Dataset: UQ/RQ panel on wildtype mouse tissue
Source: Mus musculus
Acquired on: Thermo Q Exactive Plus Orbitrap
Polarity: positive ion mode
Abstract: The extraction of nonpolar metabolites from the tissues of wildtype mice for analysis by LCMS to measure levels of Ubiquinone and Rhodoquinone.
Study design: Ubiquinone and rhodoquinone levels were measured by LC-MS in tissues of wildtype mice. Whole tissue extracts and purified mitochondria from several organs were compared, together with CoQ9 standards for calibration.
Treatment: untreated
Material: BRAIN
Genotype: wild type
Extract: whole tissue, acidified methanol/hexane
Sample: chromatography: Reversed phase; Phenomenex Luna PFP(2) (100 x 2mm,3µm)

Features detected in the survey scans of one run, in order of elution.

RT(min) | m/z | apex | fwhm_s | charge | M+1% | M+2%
10.02 | 607.393 | 8.1e4 | 1 | - | - | -
10.02 | 847.627 | 7.4e4 | 1 | - | - | -
10.02 | 608.392 | 6.8e4 | 1 | - | - | -
10.02 | 729.421 | 6.5e4 | 6 | - | - | -
10.02 | 830.731 | 6.2e4 | 2 | - | - | -
10.02 | 827.711 | 6.0e4 | 2 | 1 | 63 | -
10.02 | 870.758 | 5.4e4 | 1 | - | - | -
10.02 | 850.792 | 5.3e4 | 1 | - | - | -
10.02 | 897.785 | 5.2e4 | 1 | - | - | -
10.02 | 896.775 | 5.2e4 | 1 | - | - | -
10.02 | 932.544 | 5.1e4 | 2 | 1 | 77 | -
10.02 | 903.784 | 4.9e4 | 1 | - | - | -
10.02 | 662.454 | 4.5e4 | 1 | - | - | -
10.02 | 618.427 | 4.2e4 | 1 | - | - | -
10.02 | 619.426 | 3.3e4 | 1 | - | - | -
10.02 | 860.782 | 3.1e4 | 2 | - | - | -
10.02 | 621.543 | 2.8e4 | 6 | - | - | -
10.02 | 738.524 | 2.6e4 | 2 | - | - | -
10.02 | 970.474 | 3.7e4 | 2 | - | - | -
10.02 | 906.499 | 2.4e4 | 3 | - | - | -
10.02 | 874.787 | 7.9e4 | 4 | - | - | -
10.02 | 931.529 | 7.8e4 | 3 | - | - | -
10.02 | 930.523 | 4.3e4 | 1 | - | - | -
10.02 | 846.754 | 3.2e4 | 3 | 1 | 57 | -
10.02 | 615.497 | 2.8e4 | 4 | - | - | -
10.03 | 866.460 | 3.2e4 | 5 | - | - | -
10.03 | 929.494 | 6.0e4 | 2 | - | - | -
10.03 | 976.500 | 2.5e4 | 1 | - | - | -
10.03 | 872.545 | 6.7e4 | 3 | - | - | -
10.03 | 928.465 | 5.8e4 | 2 | - | - | -
10.03 | 964.525 | 4.5e4 | 3 | - | - | -
10.03 | 896.505 | 3.5e4 | 1 | - | - | -
10.03 | 987.525 | 2.6e4 | 1 | - | - | -
10.03 | 938.445 | 2.5e4 | 2 | - | - | -
10.03 | 855.571 | 4.9e4 | 4 | - | - | -
10.03 | 867.559 | 4.1e4 | 1 | - | - | -
10.03 | 986.537 | 3.9e4 | 1 | - | - | -
10.04 | 862.538 | 6.6e4 | 3 | - | - | -
10.04 | 783.054 | 6.5e4 | 1 | - | - | -
10.04 | 920.567 | 5.1e4 | 2 | - | - | -
10.04 | 968.564 | 4.8e4 | 3 | - | - | -
10.04 | 770.059 | 4.3e4 | 2 | - | - | -
10.04 | 966.538 | 4.2e4 | 3 | - | - | -
10.04 | 900.557 | 4.2e4 | 3 | 1 | 73 | -
10.04 | 944.556 | 3.2e4 | 1 | - | - | -
10.04 | 794.058 | 3.0e4 | 3 | - | - | -
10.04 | 912.592 | 2.5e4 | 3 | - | - | -
10.04 | 940.530 | 8.6e4 | 3 | - | - | -
10.04 | 803.585 | 7.6e4 | 3 | - | - | -
10.04 | 842.560 | 5.9e4 | 4 | - | - | -
10.04 | 857.581 | 4.6e4 | 3 | - | - | -
10.04 | 966.548 | 4.3e4 | 1 | - | - | -
10.04 | 782.272 | 3.2e4 | 3 | - | - | -
10.04 | 870.452 | 3.0e4 | 2 | - | - | -
10.04 | 965.516 | 2.6e4 | 3 | - | - | -
10.04 | 912.447 | 3.2e4 | 5 | - | - | -
10.04 | 863.534 | 3.8e4 | 2 | - | - | -
10.04 | 795.579 | 3.7e4 | 3 | - | - | -
10.04 | 939.459 | 2.5e4 | 1 | - | - | -
10.04 | 783.066 | 4.3e4 | 1 | - | - | -
10.04 | 619.308 | 2.8e4 | 1 | - | - | -
10.04 | 685.419 | 2.5e4 | 1 | - | - | -
10.04 | 969.554 | 2.5e4 | 3 | - | - | -
10.05 | 760.298 | 5.6e4 | 4 | - | - | -
10.05 | 864.472 | 2.5e4 | 1 | - | - | -
10.05 | 861.505 | 6.9e4 | 3 | - | - | -
10.05 | 877.582 | 5.7e4 | 1 | - | - | -
10.05 | 906.617 | 3.3e4 | 2 | - | - | -
10.05 | 944.552 | 2.5e4 | 1 | - | - | -
10.06 | 934.519 | 6.3e4 | 2 | 1 | 53 | -
10.06 | 905.606 | 8.6e4 | 56 | - | - | -
10.06 | 824.566 | 8.5e4 | 1 | - | - | -
10.06 | 902.569 | 8.3e4 | 2 | 1 | 50 | -
10.06 | 894.489 | 2.5e4 | 2 | - | - | -
10.06 | 941.483 | 3.5e4 | 15 | - | - | -
10.06 | 773.533 | 8.0e4 | 2 | - | - | -
10.06 | 877.571 | 6.5e4 | 3 | - | - | -
10.06 | 848.561 | 6.3e4 | 2 | 1 | 64 | -
10.06 | 803.464 | 3.8e4 | 1 | - | - | -
10.06 | 847.523 | 2.9e4 | 1 | - | - | -
10.07 | 854.561 | 4.7e4 | 4 | - | - | -
10.07 | 896.479 | 4.4e4 | 3 | - | - | -
10.07 | 897.483 | 4.2e4 | 3 | - | - | -
10.07 | 863.518 | 2.8e4 | 2 | - | - | -
10.07 | 925.512 | 4.2e4 | 3 | - | - | -
10.07 | 803.443 | 4.2e4 | 3 | - | - | -
10.07 | 892.470 | 3.8e4 | 5 | - | - | -
10.07 | 911.550 | 2.4e4 | 3 | - | - | -
10.08 | 819.646 | 7.2e4 | 3 | - | - | -
10.08 | 850.493 | 5.0e4 | 1 | - | - | -
10.08 | 923.495 | 2.7e4 | 7 | - | - | -
10.08 | 607.499 | 7.3e4 | 4 | - | - | -
10.08 | 760.809 | 5.3e4 | 5 | - | - | -
10.08 | 852.481 | 3.0e4 | 3 | 1 | 62 | -
10.08 | 866.465 | 2.5e4 | 9 | - | - | -
10.09 | 892.645 | 3.0e4 | 16 | - | - | -
10.09 | 901.513 | 2.8e4 | 10 | - | - | -
10.09 | 748.810 | 2.5e4 | 1 | - | - | -
10.09 | 893.465 | 2.8e4 | 10 | - | - | -
10.09 | 779.581 | 5.4e4 | 1 | - | - | -
10.09 | 795.564 | 2.5e4 | 1 | - | - | -
10.10 | 891.466 | 4.1e4 | 2 | - | - | -
10.10 | 745.579 | 4.7e4 | 1 | - | - | -
10.10 | 802.595 | 3.9e4 | 1 | - | - | -
10.10 | 850.464 | 5.6e4 | 1 | - | - | -
10.10 | 802.453 | 4.8e4 | 14 | - | - | -
10.11 | 822.589 | 3.1e4 | 4 | - | - | -
10.11 | 828.541 | 8.2e4 | 6 | - | - | -
10.11 | 802.571 | 3.3e4 | 6 | 1 | 53 | -
10.11 | 819.618 | 3.0e4 | 1 | - | - | -
10.11 | 918.527 | 2.7e4 | 1 | - | - | -
10.11 | 723.511 | 2.5e4 | 4 | - | - | -
10.11 | 709.509 | 8.1e4 | 6 | 1 | 30 | -
10.12 | 821.574 | 2.4e4 | 1 | - | - | -
10.12 | 874.645 | 6.9e4 | 11 | - | - | -
10.12 | 682.488 | 3.9e4 | 6 | - | - | -
10.12 | 907.521 | 3.3e4 | 5 | - | - | -
10.12 | 858.741 | 4.1e4 | 3 | - | - | -
10.12 | 875.488 | 3.9e4 | 1 | - | - | -
10.12 | 830.562 | 8.5e4 | 7 | - | - | -
10.12 | 829.548 | 4.8e4 | 37 | - | - | -
10.13 | 861.578 | 4.2e4 | 2 | - | - | -
10.13 | 799.540 | 5.3e4 | 14 | - | - | -
10.13 | 903.593 | 5.3e4 | 28 | - | - | -
10.13 | 655.566 | 4.4e4 | 9 | - | - | -
10.13 | 856.728 | 4.2e4 | 6 | - | - | -
10.13 | 692.470 | 3.1e4 | 7 | - | - | -
10.14 | 877.572 | 4.8e4 | 12 | - | - | -
10.14 | 817.557 | 4.4e4 | 2 | - | - | -
10.14 | 895.628 | 4.6e4 | 10 | - | - | -
10.14 | 831.564 | 4.0e4 | 14 | - | - | -
10.14 | 844.551 | 3.6e4 | 1 | - | - | -
10.14 | 795.579 | 2.8e4 | 2 | - | - | -
10.14 | 891.637 | 4.6e4 | 13 | - | - | -
10.14 | 818.569 | 4.2e4 | 3 | - | - | -
10.14 | 685.402 | 2.8e4 | 3 | - | - | -
10.14 | 760.296 | 5.8e4 | 2 | - | - | -
10.14 | 852.487 | 3.3e4 | 6 | - | - | -
10.15 | 817.577 | 4.5e4 | 4 | - | - | -
10.15 | 923.659 | 2.6e4 | 6 | - | - | -
10.15 | 862.571 | 3.6e4 | 1 | - | - | -
10.15 | 721.562 | 2.8e4 | 2 | - | - | -
10.15 | 885.786 | 2.6e4 | 14 | - | - | -
10.15 | 886.560 | 6.5e4 | 18 | - | - | -
10.15 | 851.495 | 2.8e4 | 2 | - | - | -
10.16 | 607.393 | 3.4e4 | 6 | - | - | -
10.16 | 821.583 | 2.9e4 | 4 | - | - | -
10.16 | 848.625 | 2.7e4 | 3 | - | - | -
10.17 | 828.565 | 8.2e4 | 1 | - | - | -
10.17 | 850.467 | 5.4e4 | 10 | - | - | -
10.17 | 844.536 | 4.0e4 | 2 | - | - | -
10.17 | 847.636 | 4.9e4 | 5 | - | - | -
10.17 | 630.621 | 3.8e4 | 3 | - | - | -
10.17 | 889.580 | 3.4e4 | 1 | - | - | -
10.17 | 721.562 | 2.4e4 | 2 | - | - | -
10.18 | 854.562 | 3.5e4 | 9 | - | - | -
10.18 | 619.527 | 4.5e4 | 16 | - | - | -
10.18 | 892.476 | 2.8e4 | 3 | - | - | -
10.18 | 795.573 | 2.9e4 | 3 | - | - | -
10.19 | 743.540 | 3.9e4 | 3 | - | - | -
10.19 | 879.744 | 2.7e4 | 8 | - | - | -
10.19 | 748.811 | 3.5e4 | 2 | - | - | -
10.19 | 827.699 | 3.5e4 | 9 | - | - | -
10.19 | 848.464 | 3.2e4 | 5 | 1 | 57 | -
10.19 | 889.570 | 3.0e4 | 11 | - | - | -
10.19 | 940.476 | 2.6e4 | 2 | - | - | -
10.20 | 690.506 | 6.3e4 | 30 | - | - | -
10.20 | 858.742 | 3.6e4 | 2 | - | - | -
10.20 | 848.630 | 2.6e4 | 4 | - | - | -
10.20 | 828.564 | 7.6e4 | 5 | - | - | -
10.20 | 851.503 | 2.5e4 | 2 | - | - | -
10.20 | 861.516 | 4.2e4 | 1 | - | - | -
10.20 | 856.744 | 4.2e4 | 6 | - | - | -
10.20 | 800.632 | 3.0e4 | 3 | - | - | -
10.20 | 816.699 | 6.7e4 | 29 | - | - | -
10.20 | 844.536 | 3.3e4 | 2 | - | - | -
10.20 | 856.506 | 3.2e4 | 5 | - | - | -
10.21 | 760.295 | 6.0e4 | 1 | - | - | -
10.21 | 633.523 | 3.7e4 | 8 | - | - | -
10.21 | 734.300 | 2.6e4 | 38 | - | - | -
10.22 | 822.592 | 3.5e4 | 2 | - | - | -
10.22 | 906.614 | 2.7e4 | 4 | - | - | -
10.22 | 830.581 | 7.4e4 | 1 | 1 | 46 | -
10.22 | 818.569 | 4.2e4 | 1 | - | - | -
10.22 | 861.501 | 3.8e4 | 1 | - | - | -
10.22 | 844.555 | 3.3e4 | 1 | - | - | -
10.23 | 761.818 | 3.2e4 | 49 | - | - | -
10.23 | 685.397 | 3.8e4 | 7 | - | - | -
10.23 | 608.512 | 5.7e4 | 32 | - | - | -
10.23 | 817.579 | 3.9e4 | 1 | - | - | -
10.23 | 862.555 | 2.7e4 | 1 | - | - | -
10.23 | 851.504 | 2.6e4 | 2 | - | - | -
10.23 | 818.552 | 4.2e4 | 2 | - | - | -
10.23 | 842.570 | 3.5e4 | 1 | - | - | -
10.24 | 821.582 | 3.3e4 | 5 | - | - | -
10.24 | 803.574 | 2.5e4 | 6 | - | - | -
10.24 | 892.472 | 3.0e4 | 3 | - | - | -
10.24 | 852.486 | 2.6e4 | 2 | - | - | -
10.25 | 901.514 | 2.8e4 | 1 | - | - | -
10.25 | 721.563 | 2.6e4 | 5 | - | - | -
